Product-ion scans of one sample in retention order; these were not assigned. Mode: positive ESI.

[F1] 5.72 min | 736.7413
86.0983,143 155.1182,148 169.1325,149 183.1129,189
197.1292,194 199.1073,215 200.1394,999 201.1402,154
227.1006,244 228.1337,346 229.1183,178 229.1524,200
245.1265,132 308.1946,140 342.1809,155 344.1793,470
427.2641,140 455.2660,153 474.7417,223 583.3195,290
620.3387,134 638.3499,196

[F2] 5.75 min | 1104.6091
199.1094,77 200.1391,144 201.1425,94 227.1025,197
228.1323,199 229.1165,70 247.1283,98 308.1951,127
344.1802,999 345.1847,137 409.2444,61 583.3256,166
584.3284,74 638.3548,110 866.4791,63 926.4944,187
927.5007,99 990.5416,298 991.0416,322 991.5436,304
992.0414,98 1104.6033,154

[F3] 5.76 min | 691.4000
120.0807,308 183.1502,328 199.1067,493 211.1441,271
217.1322,340 227.1032,702 229.1181,385 245.1286,385
247.1243,199 250.1176,188 308.1957,205 342.1812,303
344.1805,792 358.2142,228 427.2688,228 454.2242,202
455.2623,493 472.2924,186 537.3035,210 583.3215,999
584.3196,275 650.3880,193

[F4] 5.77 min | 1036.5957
199.1071,89 227.1022,350 229.1171,88 247.1270,87
326.1660,39 342.1793,100 344.1805,999 345.1816,186
346.1862,35 427.2664,42 454.2264,62 455.2604,99
472.2378,86 472.2873,64 486.2700,36 583.3223,300
584.3229,93 751.4333,69 926.4980,240 927.4993,146
934.5518,39 1032.6160,45

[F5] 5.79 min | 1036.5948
183.1480,43 199.1060,122 227.1024,232 229.1167,125
247.1310,81 308.1959,54 326.1668,39 342.1816,61
344.1804,999 345.1833,186 454.2270,64 455.2613,108
472.2403,67 472.2943,66 537.3033,43 583.3212,275
584.3299,91 638.3530,41 926.4959,227 927.4992,139
928.5007,49 947.5582,42

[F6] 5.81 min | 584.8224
120.0827,109 133.0623,105 140.1431,230 155.0816,260
183.1504,188 213.0886,194 217.1337,216 229.1506,102
230.1133,999 240.1699,98 245.1279,203 252.1347,136
303.2051,686 304.2100,151 331.2002,547 332.2018,142
337.2213,447 338.2264,105 342.1815,105 365.2177,164
399.2017,133 428.2534,117

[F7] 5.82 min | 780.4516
136.0778,377 169.1352,201 183.1472,254 197.1271,186
211.1445,173 213.1290,152 217.1335,411 223.1512,180
228.1315,271 229.1543,999 235.1446,289 245.1265,378
263.1385,360 264.1408,152 296.1963,197 341.1826,201
365.2182,202 373.6942,219 455.2666,159 502.2782,275
527.8148,152 615.3593,159

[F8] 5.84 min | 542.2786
120.0836,256 136.0751,999 155.0815,663 183.1490,476
184.1542,240 187.1075,421 211.1428,168 213.0869,815
217.1335,380 229.1533,269 240.1703,173 245.1273,486
252.1331,182 261.1275,221 268.1642,165 284.1598,447
285.1619,200 312.1540,190 337.2239,218 365.2177,239
408.1843,172 475.2179,395

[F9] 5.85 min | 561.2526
136.0769,81 140.1437,351 183.1513,95 204.1376,999
205.1436,173 229.1536,591 230.1572,91 272.1339,78
303.2057,776 304.2059,142 394.1949,175 394.6922,90
430.1845,106 441.2127,181 441.7203,91 475.7233,128
476.2273,87 476.7319,82 525.2574,348 525.7638,122
526.2654,81 561.2524,210

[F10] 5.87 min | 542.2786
120.0819,306 127.0871,148 136.0767,757 138.1285,999
139.1324,221 155.0805,344 183.1481,277 187.1063,354
188.1427,256 213.0860,529 217.1338,387 229.1544,424
245.1292,242 284.1592,286 285.1951,891 286.1990,149
312.1519,351 313.1919,214 337.2232,353 365.2159,157
444.2821,212 475.2190,157

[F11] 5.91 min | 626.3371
102.0556,56 199.1141,73 227.1007,112 229.1111,69
229.1542,241 230.1572,68 282.1441,155 298.1906,148
299.1956,58 326.1833,78 329.9592,67 342.1779,55
344.1779,117 455.2669,92 477.9982,82 541.0063,153
542.0068,59 559.0149,55 583.3171,65 622.0259,57
623.0302,999 624.0335,325

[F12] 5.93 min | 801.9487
183.1497,219 197.1264,128 199.1057,113 200.1374,131
229.1558,250 245.1183,140 263.1390,421 263.1797,128
296.1566,123 308.1913,100 312.1830,117 326.2073,178
331.1591,115 341.2334,110 345.2403,102 360.1906,999
361.1915,290 391.2387,108 395.2642,119 428.2063,116
527.2823,133 638.3506,117

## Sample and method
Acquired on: maxis
Preparation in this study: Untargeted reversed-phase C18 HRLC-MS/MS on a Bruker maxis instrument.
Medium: CA-MHB
Run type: medium control
Data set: UCSD U01 iARM Preliminary Metabolomics Untargeted RP-C18
Accession: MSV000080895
